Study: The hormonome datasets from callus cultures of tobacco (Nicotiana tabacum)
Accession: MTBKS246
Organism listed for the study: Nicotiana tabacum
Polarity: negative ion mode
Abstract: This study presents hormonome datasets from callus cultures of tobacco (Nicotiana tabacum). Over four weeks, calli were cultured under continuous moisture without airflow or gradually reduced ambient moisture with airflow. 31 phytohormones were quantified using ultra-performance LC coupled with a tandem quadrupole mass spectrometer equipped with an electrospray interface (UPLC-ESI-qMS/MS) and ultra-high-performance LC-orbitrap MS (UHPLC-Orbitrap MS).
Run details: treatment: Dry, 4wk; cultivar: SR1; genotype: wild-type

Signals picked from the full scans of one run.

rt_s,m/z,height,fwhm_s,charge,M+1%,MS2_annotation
512,140.986,3.5e4,6,-,-,
514,137.024,1.8e5,10,-,-,
515,140.986,3.8e4,4,-,-,
516,141.092,1.6e4,8,-,-,
517,137.019,1.3e3,4,-,-,
517,140.994,4.8e2,4,-,-,
518,137.029,7.5e2,5,-,-,
520,141.019,2.0e4,27,-,-,
520,141.050,4.0e3,4,-,-,
520,141.031,3.2e3,8,-,-,
521,141.056,9.2e3,11,-,-,
523,347.135,5.4e4,11,-,-,
523,347.089,1.5e4,6,-,-,
523,349.114,3.8e4,6,-,-,
524,347.078,9.6e3,5,-,-,
526,349.070,2.6e3,6,-,-,
526,348.999,2.4e3,4,-,-,
526,347.147,7.9e3,6,-,-,
528,347.054,1.8e3,3,-,-,
528,349.187,8.3e5,5,-,-,
530,348.999,1.4e3,2,-,-,
532,347.102,1.2e5,6,-,-,
533,349.151,4.0e5,21,-,-,
535,347.172,8.0e5,11,-,-,
535,349.177,1.9e4,7,-,-,
536,349.069,1.8e3,2,-,-,
538,347.126,1.5e5,5,-,-,
539,347.102,2.0e5,5,-,-,
541,349.142,1.1e4,9,-,-,
542,349.163,1.4e6,6,-,-,
545,347.162,4.8e4,9,-,-,
548,349.223,2.4e3,4,-,-,
549,347.115,6.1e4,12,-,-,
552,347.041,2.8e3,6,-,-,
552,349.094,2.6e6,5,-,-,
553,349.187,1.0e6,6,-,-,
554,347.090,1.2e4,8,-,-,
556,346.995,8.1e4,48,-,-,
557,347.172,3.9e5,8,-,-,
564,347.126,4.5e6,6,-,-,
564,349.132,1.2e5,6,-,-,
567,349.070,1.9e3,4,-,-,
570,347.116,1.1e5,4,-,-,
570,347.090,2.3e4,4,-,-,
571,174.122,1.3e3,2,-,-,
572,179.108,2.0e3,3,-,-,
574,178.978,3.0e4,12,-,-,
576,174.056,5.8e3,7,-,-,
577,174.122,1.2e3,5,-,-,
578,179.088,1.4e4,7,-,-,
581,178.999,5.3e3,119,-,-,
582,174.102,1.1e3,2,-,-,
582,179.119,1.6e4,6,-,-,
584,174.049,1.8e3,18,-,-,
584,179.046,1.7e3,5,-,-,
589,179.002,2.4e3,7,-,-,
589,174.085,8.2e4,8,-,-,
590,179.046,1.4e3,12,-,-,
591,179.055,1.1e4,6,-,-,
592,174.122,4.3e3,5,-,-,
592,174.096,9.6e2,2,-,-,
593,179.014,3.8e4,17,-,-,
599,178.978,2.8e4,44,-,-,
600,173.986,1.7e3,8,-,-,
603,179.035,2.1e5,14,-,-,
605,174.041,2.1e3,41,-,-,
606,179.048,6.2e4,7,-,-,
611,179.083,1.6e3,5,-,-,
612,174.097,7.6e2,4,-,-,
612,179.002,1.5e4,6,-,-,
612,179.010,9.1e3,35,-,-,
614,174.093,8.3e2,4,-,-,
616,179.119,1.1e4,6,-,-,
618,174.097,2.0e3,8,-,-,
622,178.994,4.4e3,91,-,-,
622,179.027,7.9e2,4,-,-,
622,173.987,3.3e3,6,-,-,
624,174.122,4.9e3,10,-,-,
627,179.063,8.2e3,7,-,-,
627,179.060,9.5e3,7,-,-,
631,174.028,1.2e3,6,-,-,
633,179.095,2.7e3,3,-,-,
635,179.088,3.8e5,9,-,-,
638,174.085,4.6e4,9,-,-,
641,174.110,1.2e3,4,-,-,
643,174.056,4.3e4,7,-,-,C10H8NO2-
645,179.108,2.8e3,8,-,-,
647,179.119,7.9e2,5,-,-,
655,179.046,1.7e3,18,-,-,
659,174.110,1.5e3,6,-,-,
661,174.122,4.1e3,6,-,-,
664,174.056,1.5e4,18,-,-,
665,174.020,4.0e3,22,-,-,
669,174.028,7.1e2,4,-,-,
669,178.978,2.1e4,23,-,-,
670,174.077,2.4e3,6,-,-,
672,179.071,3.6e5,8,-,-,
674,179.108,2.9e3,9,-,-,
674,179.062,2.3e3,3,-,-,
674,179.099,5.4e2,2,-,-,
675,179.062,1.9e3,4,-,-,
676,174.077,1.1e3,5,-,-,
678,174.049,1.6e3,14,-,-,
680,179.043,4.4e3,3,-,-,
680,179.026,3.9e3,4,-,-,
682,179.035,1.0e6,8,-,-,
685,174.049,1.6e3,10,-,-,
686,179.108,2.1e3,7,-,-,
688,179.010,5.8e3,8,-,-,
689,174.077,6.8e2,3,-,-,
692,263.041,2.7e3,3,-,-,
694,269.103,7.5e4,7,-,-,
696,263.056,2.2e4,8,-,-,
699,269.249,1.2e3,5,-,-,
701,263.104,5.3e3,12,-,-,
702,263.035,3.2e3,21,-,-,
703,269.249,1.5e3,2,-,-,
704,263.041,1.5e3,11,-,-,
705,269.115,1.6e3,3,-,-,
708,269.076,6.9e3,7,-,-,
708,269.059,1.5e3,9,-,-,
708,263.150,1.8e4,10,-,-,
708,263.139,4.8e3,6,-,-,
709,269.150,2.8e3,3,-,-,
709,269.123,8.0e2,2,-,-,
714,263.069,2.1e3,18,-,-,
715,269.140,2.2e5,9,-,-,
716,263.140,1.4e3,3,-,-,
717,269.088,5.0e3,23,-,-,
717,263.113,4.1e3,19,-,-,
718,269.124,2.1e3,8,-,-,
718,269.159,1.0e3,2,-,-,
718,263.041,1.9e3,4,-,-,
720,263.069,1.6e3,3,-,-,
721,269.077,1.7e5,5,-,-,
723,269.167,3.9e3,6,-,-,
724,263.041,1.8e3,10,-,-,
725,263.069,1.8e3,8,-,-,
727,269.093,2.5e4,6,-,-,
728,263.129,1.5e5,7,-,-,
728,269.115,2.6e3,7,-,-,
729,269.067,3.6e3,16,-,-,
731,269.103,1.6e5,11,-,-,
732,269.049,1.6e3,6,-,-,
735,269.088,3.9e3,10,-,-,
737,262.976,1.8e3,3,-,-,
737,269.176,1.3e4,7,-,-,
737,269.124,4.4e3,8,-,-,
740,263.150,1.3e6,6,-,-,
741,269.140,2.1e5,12,-,-,
742,263.041,2.2e3,5,-,-,
743,269.093,6.4e4,6,-,-,
744,263.104,5.4e3,6,-,-,
744,263.035,1.4e3,4,-,-,
745,269.046,4.3e3,8,-,-,
745,269.159,2.2e3,5,-,-,
746,269.124,1.2e3,2,-,-,
746,263.069,1.9e3,5,-,-,
748,269.150,2.8e4,5,-,-,
749,263.165,2.4e3,7,-,-,
749,263.035,1.7e3,7,-,-,
750,263.139,3.4e3,6,-,-,
750,269.006,1.5e3,2,-,-,
751,263.069,1.4e3,3,-,-,
752,269.124,1.1e3,3,-,-,
752,269.059,2.0e3,8,-,-,
752,269.249,9.9e2,3,-,-,
754,269.115,2.7e3,10,-,-,
755,263.093,5.9e4,6,-,-,
757,263.077,6.8e4,8,-,-,
758,269.078,3.3e3,5,-,-,
760,269.130,2.3e3,3,-,-,
761,263.070,2.5e3,7,-,-,
761,262.976,1.5e3,6,-,-,
761,269.150,5.3e3,9,-,-,
762,269.059,1.8e3,7,-,-,
766,263.035,1.7e3,11,-,-,
768,263.069,1.4e3,2,-,-,
768,269.151,1.8e3,3,-,-,
773,263.129,3.0e4,6,-,-,
774,269.176,1.3e4,11,-,-,
775,263.077,8.0e4,6,-,-,
777,269.130,5.6e4,5,-,-,
778,263.165,3.0e4,6,-,-,
779,269.077,1.6e3,7,-,-,
780,269.067,2.6e3,8,-,-,
781,263.069,1.7e3,5,-,-,
781,269.124,1.8e3,6,-,-,
784,269.166,7.6e5,6,-,-,
787,263.129,1.2e6,6,-,-,
787,269.082,1.0e3,2,-,-,
787,269.025,3.5e3,6,-,-,
788,269.077,2.0e3,6,-,-,
788,269.119,1.6e3,3,-,-,
788,263.025,2.7e3,5,-,-,
790,263.069,1.1e3,2,-,-,
791,263.105,3.1e3,15,-,-,
793,269.114,2.5e3,3,-,-,
793,269.248,1.1e3,2,-,-,
793,263.165,2.6e3,8,-,-,
793,263.035,1.8e3,8,-,-,
793,269.006,1.4e3,2,-,-,
794,269.082,9.5e2,3,-,-,
796,268.999,3.2e4,8,-,-,
799,269.082,1.3e3,2,-,-,
800,269.067,3.0e3,16,-,-,
802,263.139,1.1e3,2,-,-,
802,263.165,1.0e3,2,-,-,
802,269.115,1.2e4,10,-,-,
802,269.077,1.8e3,3,-,-,
804,269.176,2.5e4,8,-,-,
804,269.159,3.4e3,14,-,-,
805,263.035,1.0e3,3,-,-,
806,263.069,1.3e3,7,-,-,
806,269.249,1.4e3,6,-,-,
811,268.999,1.5e4,8,-,-,
812,269.151,2.1e3,3,-,-,
813,269.082,6.5e3,8,-,-,
814,269.067,2.2e3,3,-,-,
818,263.035,1.2e3,5,-,-,
820,263.105,3.7e3,11,-,-,
820,263.041,2.7e3,27,-,-,
820,263.165,1.7e3,5,-,-,
820,269.167,1.3e3,8,-,-,
821,263.069,1.5e3,8,-,-,
823,263.077,5.9e4,10,-,-,
824,269.151,4.6e3,8,-,-,
824,269.006,1.6e3,6,-,-,
825,268.999,1.6e3,5,-,-,
826,263.096,5.9e4,6,-,-,
826,269.129,1.7e3,3,-,-,
827,269.006,1.7e3,3,-,-,
828,263.070,1.5e3,3,-,-,
828,269.167,1.2e3,4,-,-,
829,268.998,1.8e3,2,-,-,
830,263.140,1.4e3,5,-,-,
831,269.082,4.9e4,6,-,-,
833,269.005,1.4e3,2,-,-,
836,263.035,1.3e3,5,-,-,
836,263.069,1.1e3,2,-,-,
837,263.096,3.2e4,5,-,-,
838,269.140,1.2e6,6,-,-,
838,263.150,1.3e4,14,-,-,
839,263.165,5.0e3,6,-,-,
839,263.106,4.2e3,6,-,-,
840,263.035,1.2e3,2,-,-,
844,268.999,6.9e3,8,-,-,
848,263.140,1.1e3,5,-,-,
849,269.067,2.3e3,21,-,-,
850,269.088,9.5e3,102,-,-,
854,263.069,1.2e3,4,-,-,
856,269.176,8.2e4,9,-,-,
857,269.166,9.0e2,3,-,-,
859,263.140,1.4e3,10,-,-,
859,262.994,8.0e2,3,-,-,
860,263.069,1.1e3,2,-,-,
861,269.129,1.2e3,2,-,-,
863,269.006,1.2e3,6,-,-,
863,263.070,1.1e3,2,-,-,
865,263.006,1.9e4,8,-,-,
866,269.077,2.0e3,6,-,-,
867,263.140,1.4e3,3,-,-,
868,263.105,2.2e3,5,-,-,
869,268.999,1.7e3,11,-,-,
872,208.940,1.2e3,3,-,-,
874,209.014,1.4e3,2,-,-,
874,214.063,1.3e3,3,-,-,
876,214.117,5.4e4,6,-,-,
878,214.072,2.0e3,12,-,-,
879,209.014,1.1e3,3,-,-,
880,209.155,1.1e3,5,-,-,
881,214.145,1.8e5,8,-,-,
882,214.088,3.4e3,6,-,-,
883,209.057,1.6e3,15,-,-,
883,214.063,1.3e3,7,-,-,
885,209.155,9.7e2,2,-,-,
889,208.985,1.9e3,11,-,-,
889,214.063,1.7e3,5,-,-,
893,214.003,1.5e3,9,-,-,
893,209.102,1.5e4,8,-,-,
894,214.036,9.9e2,4,-,-,
895,214.109,4.5e3,18,-,-,
896,209.066,2.1e4,11,-,-,
896,214.003,1.9e3,11,-,-,
902,214.063,2.1e3,7,-,-,
904,209.082,2.3e4,14,-,-,
908,214.117,2.6e4,8,-,-,
909,214.139,7.7e3,3,-,-,
909,209.102,1.3e3,4,-,-,
911,214.150,1.5e6,8,-,-,
913,209.119,1.4e5,8,-,-,
914,214.003,1.5e3,3,-,-,
915,209.072,3.0e3,10,-,-,
915,209.014,1.3e3,2,-,-,
916,209.102,9.6e2,4,-,-,
917,214.073,1.1e3,4,-,-,
917,214.109,1.9e3,20,-,-,
918,209.005,6.4e3,149,-,-,
918,209.155,2.2e3,9,-,-,
918,214.081,1.4e3,4,-,-,
918,214.036,9.3e2,4,-,-,
923,209.056,1.6e3,9,-,-,
923,214.088,2.8e4,8,-,-,
925,214.073,8.0e2,3,-,-,
926,214.036,9.9e2,3,-,-,
928,214.063,1.6e3,5,-,-,
928,214.081,9.4e2,5,-,-,
930,214.072,8.5e2,3,-,-,
934,214.003,1.9e3,21,-,-,
936,209.009,4.4e3,149,-,-,
937,209.059,3.0e3,7,-,-,
937,209.014,1.4e3,10,-,-,
938,214.072,1.2e3,9,-,-,
942,214.063,1.5e3,23,-,-,
942,209.155,1.3e3,5,-,-,
942,209.014,1.1e3,6,-,-,
948,214.003,1.5e3,9,-,-,
950,209.014,1.2e3,4,-,-,
951,209.096,8.4e3,3,-,-,
951,214.081,1.1e3,7,-,-,
952,214.015,9.8e2,3,-,-,
953,214.088,8.3e2,2,-,-,
954,209.102,4.7e5,8,-,-,
956,214.109,2.3e3,49,-,-,
957,209.014,1.2e3,3,-,-,
957,214.080,9.8e2,5,-,-,
959,209.155,1.5e3,10,-,-,
960,214.182,1.1e3,4,-,-,
960,214.036,1.1e3,5,-,-,
961,209.014,1.3e3,4,-,-,
963,209.094,5.9e3,4,-,-,
963,214.072,1.1e3,7,-,-,
964,209.073,3.3e4,9,-,-,
967,209.101,4.8e5,9,-,-,
967,209.082,4.2e5,9,-,-,
967,214.088,1.1e3,3,-,-,
969,209.093,4.6e3,5,-,-,
969,209.021,1.0e3,2,-,-,
970,214.003,1.7e3,21,-,-,
972,209.013,8.8e2,2,-,-,
974,209.094,4.2e3,21,-,-,
975,214.036,1.0e3,2,-,-,
977,209.014,1.0e3,4,-,-,
977,214.150,2.1e3,23,-,-,
977,208.940,2.4e3,13,-,-,
981,209.021,9.5e2,5,-,-,
981,214.036,1.0e3,5,-,-,
982,208.985,1.6e3,10,-,-,
983,209.014,9.9e2,2,-,-,
983,214.072,1.2e3,5,-,-,
984,209.030,6.8e2,2,-,-,
984,214.063,1.8e3,8,-,-,
987,214.088,2.3e3,11,-,-,
987,214.063,1.3e3,6,-,-,
987,209.155,4.2e3,9,-,-,
987,209.014,1.1e3,2,-,-,
987,214.154,1.5e3,3,-,-,
988,214.145,9.0e3,44,-,-,
991,209.021,1.1e3,4,-,-,
992,214.117,1.2e4,10,-,-,
994,214.003,2.2e3,13,-,-,
994,214.036,1.0e3,4,-,-,
996,208.985,1.8e3,10,-,-,
996,214.051,6.9e2,3,-,-,
996,209.014,1.2e3,8,-,-,
999,214.109,2.3e3,23,-,-,
999,214.072,1.4e3,3,-,-,
1001,209.046,1.2e4,149,-,-,
1003,214.081,1.1e3,3,-,-,
1004,214.154,2.4e3,9,-,-,
1005,214.063,1.6e3,7,-,-,
1005,214.036,1.4e3,4,-,-,
1006,214.088,7.1e2,2,-,-,
1006,209.072,9.6e2,2,-,-,
1007,209.014,1.0e3,6,-,-,
1008,209.021,1.4e3,7,-,-,
1008,214.072,1.2e3,5,-,-,
1009,209.072,1.1e3,4,-,-,
1012,214.081,6.6e2,2,-,-,
1012,209.021,9.4e2,4,-,-,
1013,214.015,8.4e2,2,-,-,
1013,214.003,1.7e3,7,-,-,
1015,208.985,1.7e3,15,-,-,
1016,214.080,8.8e2,2,-,-,
1018,209.155,1.2e3,3,-,-,
1018,214.036,8.9e2,6,-,-,
1018,214.088,8.9e2,3,-,-,
1019,214.003,1.8e3,4,-,-,
1019,214.150,1.5e3,3,-,-,
1022,333.229,2.2e3,3,-,-,
1022,333.120,1.7e3,2,-,-,
1022,331.213,5.5e4,10,-,-,
1023,333.100,1.9e3,4,-,-,
1024,333.111,2.4e3,11,-,-,
1028,331.177,8.0e4,14,-,-,
1028,333.208,2.0e3,14,-,-,
1029,333.183,4.9e3,3,-,-,
1029,333.156,6.6e3,52,-,-,
1030,331.140,1.2e4,42,-,-,
1030,331.095,1.7e3,3,-,-,
